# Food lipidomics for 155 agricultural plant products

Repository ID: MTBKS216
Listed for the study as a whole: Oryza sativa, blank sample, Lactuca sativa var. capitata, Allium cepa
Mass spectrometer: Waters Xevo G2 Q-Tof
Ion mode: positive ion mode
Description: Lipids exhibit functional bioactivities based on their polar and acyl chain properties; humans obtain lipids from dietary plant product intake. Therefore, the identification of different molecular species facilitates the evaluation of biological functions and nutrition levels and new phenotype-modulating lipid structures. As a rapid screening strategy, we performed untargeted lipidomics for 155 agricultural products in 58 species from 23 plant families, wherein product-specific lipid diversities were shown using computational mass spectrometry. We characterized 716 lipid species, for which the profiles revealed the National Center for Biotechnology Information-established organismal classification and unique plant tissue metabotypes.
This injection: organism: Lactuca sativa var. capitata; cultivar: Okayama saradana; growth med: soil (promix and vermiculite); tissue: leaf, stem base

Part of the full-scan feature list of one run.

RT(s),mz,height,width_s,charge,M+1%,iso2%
129,856.5557,7.6e2,4,-,-,-
129,840.5412,7.4e2,10,-,-,-
129,495.3044,7.2e2,4,-,-,-
129,629.2541,5.8e2,4,-,-,-
130,658.4085,6.5e2,6,1,58,-
130,838.5546,6.3e2,4,-,-,-
130,553.3692,4.9e2,4,-,-,-
130,181.1193,4.3e2,3,-,-,-
130,517.2960,4.2e2,3,-,-,-
130,714.4789,3.9e2,6,-,-,-
131,624.4288,5.0e2,3,-,-,-
131,495.3125,7.4e2,4,-,-,-
131,297.3059,3.8e2,3,-,-,-
131,712.4899,3.6e2,11,-,-,-
132,634.4140,6.6e2,3,-,-,-
132,256.2665,4.9e2,4,-,-,-
132,357.2945,5.6e2,2,-,-,-
132,843.4884,4.4e2,7,-,-,-
132,714.5147,4.0e2,6,-,-,-
132,700.4515,3.0e2,5,-,-,-
133,839.5246,5.3e2,6,-,-,-
133,245.2245,1.5e3,3,-,-,-
133,712.4637,4.4e2,2,1,52,-
133,838.5112,3.9e2,7,-,-,-
134,872.5432,3.8e2,6,1,44,-
134,599.4107,9.1e2,3,-,-,-
134,603.4357,5.4e2,4,-,-,-
136,373.3095,8.1e2,5,-,-,-
136,378.2761,7.1e2,5,-,-,-
136,814.5641,4.6e2,6,-,-,-
136,461.1890,4.4e2,5,-,-,-
136,630.4560,3.7e2,6,-,-,-
138,633.4122,9.1e2,8,-,-,-
138,318.2616,5.8e2,4,-,-,-
139,986.6135,5.3e2,8,-,-,-
139,774.4438,3.4e2,5,-,-,-
139,593.2774,1.5e3,3,-,-,-
140,650.4397,6.4e2,5,-,-,-
140,171.1453,4.1e2,7,-,-,-
140,300.2885,4.0e2,6,-,-,-
140,856.5538,3.7e2,5,-,-,-
140,679.4374,3.6e2,2,-,-,-
140,632.4172,3.5e2,3,-,-,-
140,703.4844,1.3e3,7,-,-,-
140,647.4587,1.0e3,5,-,-,-
140,530.3973,5.3e2,2,-,-,-
140,591.2600,5.2e2,4,-,-,-
140,547.3986,4.3e2,3,-,-,-
140,714.4932,4.2e2,2,-,-,-
140,678.4549,4.1e2,5,-,-,-
140,768.5139,3.2e2,2,-,-,-
140,732.4489,1.3e3,2,-,-,-
140,594.2844,7.8e2,2,-,-,-
140,383.3151,3.3e2,1,-,-,-
140,548.4017,3.2e2,2,-,-,-
141,646.4715,1.2e3,6,-,-,-
141,678.4340,8.5e2,2,-,-,-
141,648.4725,2.9e2,3,-,-,-
141,715.4873,5.8e2,4,-,-,-
141,690.4476,4.9e2,3,-,-,-
141,755.4605,4.1e2,2,-,-,-
141,747.4125,3.8e2,1,-,-,-
141,118.0861,3.7e2,10,-,-,-
141,188.9526,3.0e2,5,-,-,-
141,801.4952,4.6e2,2,-,-,-
141,300.2917,3.4e2,1,-,-,-
141,987.6151,3.1e2,7,-,-,-
141,643.4653,3.0e2,3,-,-,-
141,629.4558,5.9e2,3,-,-,-
141,548.3823,5.5e2,2,-,-,-
141,315.2486,5.1e2,2,-,-,-
142,581.4016,4.6e2,5,-,-,-
142,738.4858,4.6e2,4,-,-,-
142,580.4007,3.9e2,3,-,-,-
142,827.5404,6.6e2,8,-,-,-
143,743.4388,4.5e2,2,-,-,-
143,580.4076,4.3e2,6,-,-,-
143,720.4771,3.6e2,4,-,-,-
143,620.4340,1.1e3,6,-,-,-
143,149.9308,8.4e2,22,-,-,-
143,129.1050,5.7e2,3,-,-,-
143,777.4805,4.1e2,4,-,-,-
143,559.4033,3.5e2,3,-,-,-
144,620.4442,1.5e3,5,-,-,-
144,524.3699,7.1e2,3,-,-,-
144,738.4704,6.4e2,6,-,-,-
145,624.4128,5.4e2,5,-,-,-
146,680.4903,1.2e3,5,-,-,-
146,129.1014,3.0e2,9,-,-,-
147,680.4803,8.2e2,9,-,-,-
147,149.0218,4.3e2,12,-,-,-
147,688.4965,3.0e2,6,-,-,-
148,790.5268,1.1e3,4,1,52,-
148,188.9551,5.4e2,8,-,-,-
149,282.2753,1.1e3,9,-,-,-
149,314.2759,7.3e2,5,-,-,-
151,282.2805,6.4e2,12,-,-,-
151,170.1304,5.1e2,15,-,-,-
151,814.5308,3.6e2,11,-,-,-
152,617.4299,1.3e3,12,-,-,-
152,645.4112,6.2e2,9,-,-,-
152,646.4191,4.4e2,9,-,-,-
153,757.4623,1.4e3,5,-,-,-
153,824.5782,1.2e3,5,-,-,-
153,586.4488,9.6e2,9,-,-,-
153,283.2042,6.8e2,10,-,-,-
153,182.1288,5.6e2,9,-,-,-
153,170.1282,5.0e2,11,-,-,-
153,567.3818,4.7e2,9,-,-,-
153,233.1522,3.9e2,7,-,-,-
153,825.5321,3.7e2,10,-,-,-
153,371.1027,3.3e2,9,-,-,-
153,627.4739,3.3e2,4,-,-,-
153,219.1744,3.3e2,14,-,-,-
154,547.3980,6.3e2,8,-,-,-
154,615.4020,3.5e2,7,-,-,-
156,581.3989,1.0e3,9,-,-,-
156,415.3027,9.1e2,5,-,-,-
156,582.4048,8.2e2,10,-,-,-
156,308.2920,6.4e2,5,-,-,-
156,171.1506,5.2e2,4,-,-,-
156,620.4372,4.2e2,7,-,-,-
156,567.4189,1.5e3,7,1,49,-
156,618.4279,1.1e3,14,-,-,-
156,688.4835,4.6e2,9,-,-,-
156,169.1360,3.7e2,15,-,-,-
156,660.4807,3.5e2,5,-,-,-
156,712.4864,2.9e2,13,-,-,-
158,643.4704,5.8e2,6,-,-,-
158,633.4526,5.2e2,5,-,-,-
158,644.4791,4.4e2,8,-,-,-
161,425.3558,4.3e2,9,-,-,-
161,335.2386,3.1e2,7,-,-,-
161,789.5111,3.0e2,14,-,-,-
162,602.3082,1.1e3,3,-,-,-
162,773.5200,9.2e2,5,1,48,-
162,971.6228,7.8e2,8,1,26,-
162,786.5201,6.8e2,3,-,-,-
162,283.2045,5.8e2,3,-,-,-
162,603.3597,4.0e2,5,-,-,-
162,971.5801,3.5e2,8,-,-,-
162,714.5119,3.2e2,9,-,-,-
162,375.2743,2.9e2,5,-,-,-
163,328.3222,1.1e3,14,-,-,-
163,301.2144,7.0e2,8,-,-,-
163,611.4690,5.2e2,8,-,-,-
163,175.1517,4.9e2,5,-,-,-
163,600.3119,3.9e2,7,-,-,-
163,969.6048,2.9e2,10,-,-,-
164,970.5928,1.1e3,5,-,-,-
164,975.5639,5.8e2,7,1,70,-
164,973.5657,3.5e2,5,-,-,-
164,773.5102,6.0e2,8,-,-,-
164,771.4718,4.9e2,6,-,-,-
164,445.3118,4.1e2,13,-,-,-
164,754.4548,3.0e2,8,-,-,-
165,842.5745,1.4e3,7,-,-,-
166,188.9584,7.1e2,41,-,-,-
166,328.3270,5.9e2,11,-,-,-
166,645.4050,4.3e2,11,-,-,-
168,139.0445,3.0e2,7,-,-,-
170,520.3514,5.6e2,12,-,-,-
171,228.1965,8.8e2,3,-,-,-
171,190.9581,8.3e2,32,-,-,-
171,830.5787,4.1e2,8,-,-,-
171,772.5182,4.0e2,8,-,-,-
171,568.4218,7.7e2,5,-,-,-
171,349.2577,4.8e2,5,-,-,-
171,587.4352,4.0e2,5,-,-,-
171,601.6050,3.2e2,3,-,-,-
172,840.5460,4.6e2,9,1,45,-
173,971.6082,1.2e3,6,-,-,-
174,310.3117,1.3e3,6,1,16,-
174,822.5341,9.3e2,9,-,-,-
174,602.3441,8.9e2,7,-,-,-
174,820.5367,4.2e2,8,-,-,-
175,412.7712,7.0e2,7,-,-,-
175,188.9600,4.7e2,5,-,-,-
175,770.5363,4.3e2,7,-,-,-
175,1599.3546,6.7e2,3,-,-,-
175,583.3367,6.1e2,3,-,-,-
175,975.5678,3.6e2,7,-,-,-
175,421.2860,3.0e2,13,-,-,-
176,818.5532,1.1e3,6,-,-,-
176,170.1271,4.5e2,8,-,-,-
176,847.5763,3.2e2,8,-,-,-
177,379.2622,7.9e2,4,-,-,-
177,775.5263,7.1e2,7,-,-,-
177,866.5698,5.5e2,6,-,-,-
177,795.5138,3.3e2,7,-,-,-
177,144.9838,3.2e2,14,-,-,-
177,815.5337,3.2e2,5,-,-,-
178,609.4431,1.0e3,3,-,-,-
178,807.5675,8.6e2,10,-,-,-
178,118.0879,5.9e2,5,-,-,-
178,820.5566,5.9e2,7,-,-,-
178,798.5014,3.6e2,6,-,-,-
178,791.5174,3.2e2,7,-,-,-
179,811.5046,1.2e3,5,-,-,-
179,902.6140,7.0e2,5,-,-,-
